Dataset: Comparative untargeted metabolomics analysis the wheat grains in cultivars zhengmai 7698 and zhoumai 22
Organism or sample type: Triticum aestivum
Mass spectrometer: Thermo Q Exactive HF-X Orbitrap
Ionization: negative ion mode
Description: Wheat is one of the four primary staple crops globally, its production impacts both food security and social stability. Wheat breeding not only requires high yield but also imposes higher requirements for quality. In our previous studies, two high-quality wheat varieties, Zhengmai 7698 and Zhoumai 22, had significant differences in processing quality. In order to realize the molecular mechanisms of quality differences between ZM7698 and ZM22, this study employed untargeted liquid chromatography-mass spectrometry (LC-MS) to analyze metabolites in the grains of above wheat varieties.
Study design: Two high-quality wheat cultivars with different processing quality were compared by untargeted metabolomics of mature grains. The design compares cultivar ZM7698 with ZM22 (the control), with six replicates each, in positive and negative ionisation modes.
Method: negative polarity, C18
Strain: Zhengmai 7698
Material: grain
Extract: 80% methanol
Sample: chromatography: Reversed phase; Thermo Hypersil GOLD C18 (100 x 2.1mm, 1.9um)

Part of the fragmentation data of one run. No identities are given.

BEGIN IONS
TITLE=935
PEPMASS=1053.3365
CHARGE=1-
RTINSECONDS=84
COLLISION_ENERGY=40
214.2023 100
300.9744 18
544.3676 8
744.2253 7
785.6505 7
195.1171 6
195.0969 6
END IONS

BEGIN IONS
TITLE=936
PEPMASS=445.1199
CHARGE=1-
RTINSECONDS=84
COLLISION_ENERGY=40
103.0025 100
59.0126 44
300.9822 9
89.0240 5
71.0131 4
END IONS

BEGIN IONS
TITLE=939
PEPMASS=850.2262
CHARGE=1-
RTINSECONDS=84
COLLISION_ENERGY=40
300.9814 100
346.0566 97
78.9579 80
96.9687 35
301.0225 29
128.1263 17
END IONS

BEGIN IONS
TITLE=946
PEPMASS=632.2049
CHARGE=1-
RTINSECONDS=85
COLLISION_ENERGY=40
128.0343 100
503.1644 9
300.9814 8
END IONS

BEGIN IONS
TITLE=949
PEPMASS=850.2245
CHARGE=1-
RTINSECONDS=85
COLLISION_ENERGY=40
346.0569 100
78.9585 74
300.9739 66
159.1298 24
96.9690 22
658.6212 22
133.0992 21
528.4492 21
392.3672 21
161.8416 18
END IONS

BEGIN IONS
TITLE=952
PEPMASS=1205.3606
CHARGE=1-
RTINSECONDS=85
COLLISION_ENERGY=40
216.1310 100
701.1931 34
301.0071 22
300.9714 18
521.8369 13
288.7662 13
447.4863 12
189.9915 12
END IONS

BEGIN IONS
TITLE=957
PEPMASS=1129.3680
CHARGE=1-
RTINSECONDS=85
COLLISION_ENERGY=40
301.0085 100
625.1993 85
300.9647 44
712.7090 39
503.1656 21
403.1805 16
179.0572 15
471.9811 15
406.0695 13
END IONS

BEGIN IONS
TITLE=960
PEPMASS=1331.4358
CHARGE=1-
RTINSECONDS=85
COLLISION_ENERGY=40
665.2155 100
300.9706 66
827.2680 42
301.0228 40
714.4587 24
221.0646 18
179.0547 17
714.6414 11
632.1121 11
113.0223 10
705.8753 10
END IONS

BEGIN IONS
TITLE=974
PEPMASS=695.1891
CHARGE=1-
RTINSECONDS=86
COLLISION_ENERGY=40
191.0558 100
301.0067 36
300.9652 14
85.0286 13
66.0471 10
379.1535 9
222.7561 8
55.9483 8
89.8889 8
78.9230 7
END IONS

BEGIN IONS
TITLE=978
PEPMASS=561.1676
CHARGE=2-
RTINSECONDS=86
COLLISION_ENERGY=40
561.1738 100
213.4721 26
113.0234 13
85.0285 10
300.9906 10
89.0231 10
215.3931 9
215.4138 8
131.0354 8
503.1684 7
219.0536 6
395.1258 5
179.0570 5
129.0190 5
101.0240 5
213.5040 4
213.4386 4
213.5298 4
161.0452 4
215.3746 4
99.0077 4
215.4379 4
END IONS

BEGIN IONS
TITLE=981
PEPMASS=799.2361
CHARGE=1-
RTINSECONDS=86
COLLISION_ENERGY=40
300.9959 100
133.0133 86
115.0038 49
710.8640 25
295.1075 22
555.9080 20
71.0129 19
363.7311 18
74.0272 16
94.9251 14
END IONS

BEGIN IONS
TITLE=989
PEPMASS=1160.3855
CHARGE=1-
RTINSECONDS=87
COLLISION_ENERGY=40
301.0045 100
709.6722 43
306.7575 21
397.2773 20
328.7030 20
END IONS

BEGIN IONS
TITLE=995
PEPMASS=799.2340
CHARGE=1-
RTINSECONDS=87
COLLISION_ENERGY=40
133.0131 100
301.0043 96
115.0036 53
712.1531 30
295.1060 25
67.0236 24
181.1251 22
END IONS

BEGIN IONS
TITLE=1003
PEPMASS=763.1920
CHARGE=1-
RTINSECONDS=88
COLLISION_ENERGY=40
96.9685 100
78.9579 65
96.9589 36
300.9775 28
710.9346 8
710.8142 7
531.8212 6
255.9933 6
613.8766 6
84.0856 5
115.1313 5
END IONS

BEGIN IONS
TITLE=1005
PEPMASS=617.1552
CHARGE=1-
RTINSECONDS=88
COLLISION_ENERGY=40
300.9981 100
112.9846 49
68.9950 21
145.8247 8
63.0639 8
73.9571 8
164.1752 8
END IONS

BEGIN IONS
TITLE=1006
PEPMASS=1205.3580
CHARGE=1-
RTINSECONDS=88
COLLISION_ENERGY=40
300.9732 100
301.0162 56
701.1973 42
710.6995 35
181.8380 27
398.2152 27
358.4132 25
338.1966 25
104.1412 25
249.8269 24
END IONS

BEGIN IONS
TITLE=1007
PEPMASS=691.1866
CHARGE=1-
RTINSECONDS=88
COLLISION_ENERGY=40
300.9941 100
100.0402 22
655.2201 17
464.7911 15
179.0561 15
571.2614 14
142.0514 14
617.2783 13
187.0388 12
80.0265 12
70.0070 12
51.9973 11
END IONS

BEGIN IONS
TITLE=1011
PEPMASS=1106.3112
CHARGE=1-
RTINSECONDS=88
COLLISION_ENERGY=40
300.9790 100
301.0212 22
712.3273 21
567.9127 11
147.1600 11
459.0234 10
END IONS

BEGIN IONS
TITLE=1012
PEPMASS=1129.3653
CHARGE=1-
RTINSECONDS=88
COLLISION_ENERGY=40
300.9882 100
625.2000 68
300.9405 14
712.3883 13
706.9472 12
301.0351 12
112.9992 12
905.6143 12
86.0738 12
900.3223 11
148.8398 11
END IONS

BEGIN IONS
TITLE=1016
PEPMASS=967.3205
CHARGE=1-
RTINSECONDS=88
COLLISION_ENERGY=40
215.9126 100
300.9793 20
127.9447 10
636.8024 10
242.0291 10
135.9356 9
END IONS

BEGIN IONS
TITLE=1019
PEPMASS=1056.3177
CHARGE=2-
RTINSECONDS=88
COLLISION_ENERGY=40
300.9869 100
221.5735 40
221.5950 35
710.8881 30
301.0443 29
300.9238 24
574.4761 20
156.4691 19
617.6408 19
168.3631 18
198.1650 17
END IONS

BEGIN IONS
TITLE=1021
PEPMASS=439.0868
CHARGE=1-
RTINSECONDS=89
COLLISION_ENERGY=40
96.9692 100
96.9598 29
78.9579 29
439.0869 6
END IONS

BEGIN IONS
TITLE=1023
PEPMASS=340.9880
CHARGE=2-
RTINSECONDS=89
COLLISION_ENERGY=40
89.0233 100
59.0127 87
179.0555 63
71.0127 53
119.0340 43
101.0234 33
113.0233 30
300.9908 15
161.0450 14
143.0343 10
85.0284 7
131.0344 7
149.0447 6
62.6830 4
95.0138 3
87.0083 3
END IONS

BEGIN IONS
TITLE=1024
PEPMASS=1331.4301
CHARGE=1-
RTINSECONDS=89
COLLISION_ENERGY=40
665.2152 100
215.1517 91
215.1785 79
827.2673 45
300.9786 38
179.0557 27
221.0665 16
901.7917 15
821.3539 15
257.9313 14
END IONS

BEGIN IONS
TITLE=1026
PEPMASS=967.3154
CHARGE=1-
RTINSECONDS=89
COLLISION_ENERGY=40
300.9842 100
710.1215 24
82.0253 12
216.1996 12
177.8356 12
96.1190 11
END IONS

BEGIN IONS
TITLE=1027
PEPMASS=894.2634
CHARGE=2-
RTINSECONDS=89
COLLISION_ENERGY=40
300.9808 100
712.3917 28
301.0217 17
298.5167 13
1653.0970 13
331.8773 12
1358.8018 10
190.9622 10
243.2024 10
243.6058 8
END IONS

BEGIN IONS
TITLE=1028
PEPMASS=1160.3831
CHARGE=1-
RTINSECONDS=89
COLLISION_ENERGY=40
301.0089 100
287.3259 56
799.4075 53
408.7660 46
119.1447 46
218.0976 45
179.0322 44
105.0070 42
296.9313 42
146.1681 42
522.8745 42
287.3609 40
129.1413 38
END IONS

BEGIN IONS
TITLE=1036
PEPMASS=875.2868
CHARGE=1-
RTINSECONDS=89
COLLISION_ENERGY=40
300.9743 100
209.0680 51
301.0201 42
382.1039 24
375.7200 24
281.6909 20
128.0657 17
92.0815 17
END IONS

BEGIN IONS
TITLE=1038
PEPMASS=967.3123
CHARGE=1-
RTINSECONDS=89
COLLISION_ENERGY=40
301.0107 100
300.9710 94
465.2867 59
333.3397 52
808.2654 50
246.1541 50
END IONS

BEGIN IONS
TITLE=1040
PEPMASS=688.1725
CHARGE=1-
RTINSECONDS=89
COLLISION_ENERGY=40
301.0053 100
300.9590 35
50.9118 24
126.8322 23
209.8653 22
END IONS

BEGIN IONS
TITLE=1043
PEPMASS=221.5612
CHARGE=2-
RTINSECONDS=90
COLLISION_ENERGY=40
59.0126 100
101.0233 95
71.0127 74
85.0284 50
83.0127 44
113.0234 42
300.9810 35
161.0451 34
89.0233 25
73.0283 23
87.0077 23
131.0339 21
55.0177 21
159.0292 18
129.0184 18
97.0285 16
103.0027 13
99.0076 12
72.9926 11
62.7363 11
141.0201 10
125.0249 8
END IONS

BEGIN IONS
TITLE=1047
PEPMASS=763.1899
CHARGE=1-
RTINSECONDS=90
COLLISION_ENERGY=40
96.9693 100
78.9579 62
96.9598 58
300.9924 31
473.0805 6
166.8187 5
532.6506 5
709.3763 5
517.9649 5
68.8880 5
116.8350 4
END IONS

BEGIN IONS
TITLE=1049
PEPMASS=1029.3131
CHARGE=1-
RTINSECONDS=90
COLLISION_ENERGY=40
525.1467 100
301.0097 61
300.9687 40
243.0491 20
780.7318 18
156.8183 16
93.0919 16
END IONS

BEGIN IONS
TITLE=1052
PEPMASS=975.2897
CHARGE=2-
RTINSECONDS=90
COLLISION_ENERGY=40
300.9971 100
221.5970 48
221.5754 44
710.6102 23
171.4079 22
167.5467 21
186.0391 20
301.0546 20
169.5728 20
300.9406 19
END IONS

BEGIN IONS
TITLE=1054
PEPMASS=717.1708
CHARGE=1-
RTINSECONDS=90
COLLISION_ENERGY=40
213.0012 100
87.0084 89
300.9724 78
301.0153 64
496.1027 26
710.3544 25
312.9001 23
363.9228 22
78.0213 19
END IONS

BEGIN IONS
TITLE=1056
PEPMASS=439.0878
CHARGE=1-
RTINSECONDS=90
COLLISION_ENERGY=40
96.9693 100
96.9599 42
78.9579 32
439.0874 6
END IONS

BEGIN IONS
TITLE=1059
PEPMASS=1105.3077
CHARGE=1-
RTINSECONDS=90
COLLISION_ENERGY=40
300.9783 100
711.6505 31
969.5255 25
723.6039 25
529.4446 20
END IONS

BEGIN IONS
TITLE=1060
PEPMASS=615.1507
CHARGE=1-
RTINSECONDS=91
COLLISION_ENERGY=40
110.9854 100
78.9578 79
218.0627 71
110.9759 39
301.0022 20
457.8214 16
543.7680 14
194.1466 14
107.1021 12
END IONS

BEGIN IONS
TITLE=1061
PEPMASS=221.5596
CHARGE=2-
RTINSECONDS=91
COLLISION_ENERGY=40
101.0233 100
59.0126 92
71.0127 75
85.0284 50
83.0127 47
161.0448 44
113.0234 39
131.0342 24
55.0178 24
73.0285 22
89.0232 20
129.0185 20
87.0076 20
159.0290 15
99.0085 13
97.0294 12
103.0036 12
72.9926 10
95.0135 9
75.0082 9
141.0197 9
69.0340 9
END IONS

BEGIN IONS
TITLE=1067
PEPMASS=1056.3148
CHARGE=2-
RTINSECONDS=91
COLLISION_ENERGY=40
213.4419 100
300.9847 26
1703.3965 6
1255.5720 5
800.4310 5
560.2294 5
196.9688 5
END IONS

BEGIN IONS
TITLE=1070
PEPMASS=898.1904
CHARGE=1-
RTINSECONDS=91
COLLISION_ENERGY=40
301.0125 100
300.9688 90
711.5342 57
171.9466 39
337.7485 34
82.9141 34
526.4507 31
END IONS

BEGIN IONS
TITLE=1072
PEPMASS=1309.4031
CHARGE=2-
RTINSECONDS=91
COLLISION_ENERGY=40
301.0171 100
300.9538 90
221.5831 67
221.6049 55
714.6030 37
300.8985 34
327.2633 33
636.5170 32
1092.4225 30
301.0717 30
510.9969 29
END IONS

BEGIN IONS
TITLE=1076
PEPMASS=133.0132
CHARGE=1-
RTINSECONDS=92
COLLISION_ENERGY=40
62.4655 100
62.4622 68
74.7460 53
128.0487 51
53.9172 44
END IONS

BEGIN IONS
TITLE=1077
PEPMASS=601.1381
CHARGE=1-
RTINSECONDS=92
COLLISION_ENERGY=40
96.9694 100
96.9600 54
78.9579 43
601.1423 10
300.9883 10
END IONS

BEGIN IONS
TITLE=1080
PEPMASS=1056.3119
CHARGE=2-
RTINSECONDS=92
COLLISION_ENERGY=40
301.0092 100
300.9648 62
709.8272 34
2019.9799 21
646.9235 21
246.5695 19
247.8496 18
153.6598 17
END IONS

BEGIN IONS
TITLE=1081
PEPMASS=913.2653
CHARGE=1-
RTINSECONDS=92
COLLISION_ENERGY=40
300.9915 100
673.5172 24
672.0020 20
322.8127 18
245.0338 17
END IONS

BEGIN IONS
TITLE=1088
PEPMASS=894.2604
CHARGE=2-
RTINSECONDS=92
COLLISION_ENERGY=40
213.7827 100
213.8031 70
300.9707 67
213.7627 59
301.0204 47
213.8292 27
213.7378 19
213.8540 18
710.8919 16
907.2830 15
124.0025 15
420.1636 15
139.6247 13
126.4314 13
151.2996 12
END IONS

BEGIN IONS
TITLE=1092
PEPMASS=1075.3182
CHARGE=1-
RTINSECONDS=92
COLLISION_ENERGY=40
300.9755 100
301.0240 29
300.9239 23
516.8752 17
711.3625 15
245.8597 15
711.1710 15
200.1472 15
396.2352 14
514.7630 13
END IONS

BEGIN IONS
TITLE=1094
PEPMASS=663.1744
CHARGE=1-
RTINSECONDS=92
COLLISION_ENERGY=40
301.0019 100
625.1997 51
316.1853 32
461.3157 32
89.9561 31
300.9414 28
128.0206 28
END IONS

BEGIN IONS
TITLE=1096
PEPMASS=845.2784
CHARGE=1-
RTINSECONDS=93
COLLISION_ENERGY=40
300.9863 100
503.1670 31
89.0241 18
709.5080 16
654.2324 14
552.1829 14
556.6404 14
201.1610 13
295.8405 13
END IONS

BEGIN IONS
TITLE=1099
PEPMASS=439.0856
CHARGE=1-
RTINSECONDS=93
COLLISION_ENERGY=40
96.9694 100
96.9600 56
78.9579 32
439.0865 7
300.9966 5
END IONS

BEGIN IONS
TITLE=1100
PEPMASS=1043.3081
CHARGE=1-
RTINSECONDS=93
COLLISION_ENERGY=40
214.1228 100
301.0060 15
300.9659 12
539.1421 12
731.2159 8
513.3127 7
596.3244 7
138.1543 6
END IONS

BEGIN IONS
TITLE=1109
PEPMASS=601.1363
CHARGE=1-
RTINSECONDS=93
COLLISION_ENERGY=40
96.9693 100
96.9598 67
78.9579 45
300.9916 12
601.1416 9
END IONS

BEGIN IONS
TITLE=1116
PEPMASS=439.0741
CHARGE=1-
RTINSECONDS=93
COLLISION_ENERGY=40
96.9694 100
96.9600 66
78.9579 31
END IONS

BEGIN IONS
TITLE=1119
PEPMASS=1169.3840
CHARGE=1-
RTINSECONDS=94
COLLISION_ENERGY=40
665.2145 100
300.9873 58
89.0241 24
221.0685 16
709.3143 12
179.0573 10
503.1658 9
509.7984 8
396.3782 8
710.0249 8
101.0247 7
82.0267 7
END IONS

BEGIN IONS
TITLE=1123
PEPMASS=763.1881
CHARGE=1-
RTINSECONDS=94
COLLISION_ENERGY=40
96.9598 100
96.9693 73
78.9580 40
301.0135 23
300.9696 22
710.1006 12
710.2235 6
118.1106 5
END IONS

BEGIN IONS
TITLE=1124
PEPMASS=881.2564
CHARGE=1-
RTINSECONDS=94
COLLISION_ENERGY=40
301.0070 100
710.2410 47
300.9641 41
409.3144 19
79.0523 17
END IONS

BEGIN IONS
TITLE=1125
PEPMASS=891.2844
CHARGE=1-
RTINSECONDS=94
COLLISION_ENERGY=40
300.9825 100
710.1447 23
301.0254 22
300.9340 19
290.0803 17
336.0974 15
END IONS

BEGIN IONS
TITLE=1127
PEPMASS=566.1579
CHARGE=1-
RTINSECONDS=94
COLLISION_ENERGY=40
61.9872 100
300.9861 6
END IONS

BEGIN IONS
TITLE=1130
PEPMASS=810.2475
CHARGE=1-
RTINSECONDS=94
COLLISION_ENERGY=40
214.1961 100
214.2226 42
301.0042 26
300.9695 17
341.6723 11
487.1723 11
725.7165 10
397.6748 10
269.0604 10
172.8758 9
574.7896 9
END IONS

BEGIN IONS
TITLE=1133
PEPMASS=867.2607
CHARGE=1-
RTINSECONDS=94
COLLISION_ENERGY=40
300.9865 100
710.8937 22
159.1550 16
90.8595 14
157.9639 14
177.0920 13
END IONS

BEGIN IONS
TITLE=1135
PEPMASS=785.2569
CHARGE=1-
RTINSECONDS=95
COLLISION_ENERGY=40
216.1695 100
281.0891 25
113.0238 18
301.0101 18
277.0948 12
231.0761 12
153.0797 11
186.0917 11
END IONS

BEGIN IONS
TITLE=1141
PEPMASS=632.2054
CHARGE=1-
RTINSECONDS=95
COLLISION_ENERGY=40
128.0343 100
300.9745 31
301.0168 16
503.1690 12
67.0690 9
116.8862 9
184.9031 9
54.0731 7
62.9125 6
END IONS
